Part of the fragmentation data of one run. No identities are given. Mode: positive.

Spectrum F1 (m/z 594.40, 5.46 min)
mz:
311.13 312.13 142.93 277.19 314.14 261.67 425.04 328.12 94.51 144.93 292.89 327.09 211.82 330.14
Rel. Int.:
100 40 22 20 17 14 14 13 12 12 12 12 12 11

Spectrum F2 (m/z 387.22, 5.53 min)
mz:
305.11 341.13 323.12 136.92 359.15 154.93 325.15 346.13 342.13 256.50 272.73 142.65 154.32 172.94
Rel. Int.:
100 76 65 51 33 32 25 25 24 23 23 22 22 20

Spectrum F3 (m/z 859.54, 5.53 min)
mz:
593.25 311.13 599.26 142.94 274.88 594.24 312.12 327.10 181.05 230.49 260.89 329.19 578.28 594.28
Rel. Int.:
100 94 69 68 49 48 47 43 41 40 39 39 38 38

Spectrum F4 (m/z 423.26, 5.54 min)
mz:
311.13 312.13 313.13 423.25 313.21 206.17 329.14 311.17 263.13 382.16 357.23 136.92 165.97 211.57
Rel. Int.:
100 54 25 21 20 18 17 16 16 16 15 15 15 15

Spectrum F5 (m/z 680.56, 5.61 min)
mz:
600.29 680.46 144.94 615.22 666.25 135.05 142.02 303.04 470.02 599.24 639.25 614.03 678.81 595.25
Rel. Int.:
100 94 92 83 81 79 67 65 65 63 63 50 46 40

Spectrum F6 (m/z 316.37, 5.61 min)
mz:
316.32 105.04 102.72 316.15 314.34 168.09 314.32 149.05 227.19 157.14 181.13 229.93 206.94 314.13
Rel. Int.:
100 23 23 22 21 19 19 19 19 18 18 18 17 16

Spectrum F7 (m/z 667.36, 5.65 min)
mz:
599.27 667.25 164.10 444.10 379.13 311.13 225.15 142.94 484.03 533.13 553.08 548.30 602.25 295.15
Rel. Int.:
100 81 44 41 37 34 33 31 30 29 25 24 24 22

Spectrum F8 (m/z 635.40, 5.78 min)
mz:
635.31 515.36 516.35 277.21 593.12 319.23 430.91 239.08 548.17 487.31 175.95 517.36 587.62 492.92
Rel. Int.:
100 59 49 33 31 29 28 28 25 25 24 24 24 23

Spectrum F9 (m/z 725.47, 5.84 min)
mz:
723.36 612.86 653.29 290.91 113.54 442.84 271.00 462.86 649.92 723.84 270.20 682.81 269.96 592.72
Rel. Int.:
100 46 46 43 38 35 33 33 33 32 31 31 30 29

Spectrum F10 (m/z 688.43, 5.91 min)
mz:
688.32 355.15 356.15 316.56 411.13 357.15 100.21 142.94 220.93 373.18 659.04 76.65 261.15 466.60
Rel. Int.:
100 76 32 30 29 25 22 22 21 21 20 20 20 20

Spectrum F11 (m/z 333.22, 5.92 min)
mz:
253.21 254.22 333.30 165.33 295.27 331.23 333.14 331.20 150.79 333.20 271.08 253.50 99.06
Rel. Int.:
100 22 10 10 8 8 8 7 7 6 4 3 3

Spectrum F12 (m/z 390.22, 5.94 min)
mz:
349.13 253.21 241.15 329.70 371.14 369.16 367.15 225.11 241.17 214.61 243.18 132.69 331.04 197.17
Rel. Int.:
100 63 55 42 41 40 38 37 37 33 33 32 32 30

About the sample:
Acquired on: maXis
Preparation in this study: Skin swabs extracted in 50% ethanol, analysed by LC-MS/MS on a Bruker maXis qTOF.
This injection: material: beauty product; run type: standard
Project: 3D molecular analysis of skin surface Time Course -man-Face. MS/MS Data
